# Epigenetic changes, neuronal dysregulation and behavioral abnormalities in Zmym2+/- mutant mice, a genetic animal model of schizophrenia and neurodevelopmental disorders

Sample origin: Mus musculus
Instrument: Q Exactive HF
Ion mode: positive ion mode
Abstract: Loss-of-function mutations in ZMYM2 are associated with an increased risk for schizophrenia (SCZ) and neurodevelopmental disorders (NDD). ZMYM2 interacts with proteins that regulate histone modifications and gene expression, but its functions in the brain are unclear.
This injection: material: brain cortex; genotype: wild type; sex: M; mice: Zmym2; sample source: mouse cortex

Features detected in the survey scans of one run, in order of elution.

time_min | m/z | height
9.33 | 118.065 | 2.4e5
9.33 | 74.096 | 1.6e6
9.33 | 134.045 | 3.4e5
9.34 | 124.087 | 1.4e6
9.34 | 100.076 | 2.0e6
9.34 | 147.076 | 4.9e5
9.35 | 138.055 | 7.3e5
9.35 | 104.071 | 5.3e5
9.36 | 176.123 | 2.9e6
9.36 | 127.123 | 6.5e5
9.37 | 175.114 | 4.5e5
9.37 | 144.982 | 3.5e5
9.37 | 124.087 | 1.4e6
9.37 | 84.960 | 1.2e6
9.37 | 114.067 | 8.4e5
9.37 | 127.123 | 7.5e5
9.37 | 312.166 | 3.1e5
9.38 | 84.081 | 2.6e5
9.39 | 176.116 | 1.1e6
9.39 | 84.960 | 9.6e5
9.39 | 143.997 | 4.3e5
9.39 | 577.367 | 3.5e5
9.39 | 116.071 | 3.3e5
9.39 | 124.087 | 1.3e6
9.39 | 306.188 | 6.8e5
9.39 | 292.198 | 4.6e5
9.40 | 247.167 | 3.4e6
9.40 | 118.087 | 2.7e6
9.40 | 100.076 | 2.1e6
9.40 | 349.230 | 4.9e5
9.40 | 283.045 | 2.8e5
9.41 | 124.087 | 1.4e6
9.41 | 176.116 | 1.1e6
9.41 | 134.045 | 3.4e5
9.41 | 116.071 | 2.9e5
9.42 | 196.170 | 9.6e5
9.42 | 144.102 | 8.8e5
9.42 | 148.061 | 6.1e5
9.43 | 175.115 | 4.9e5
9.43 | 112.087 | 4.0e5
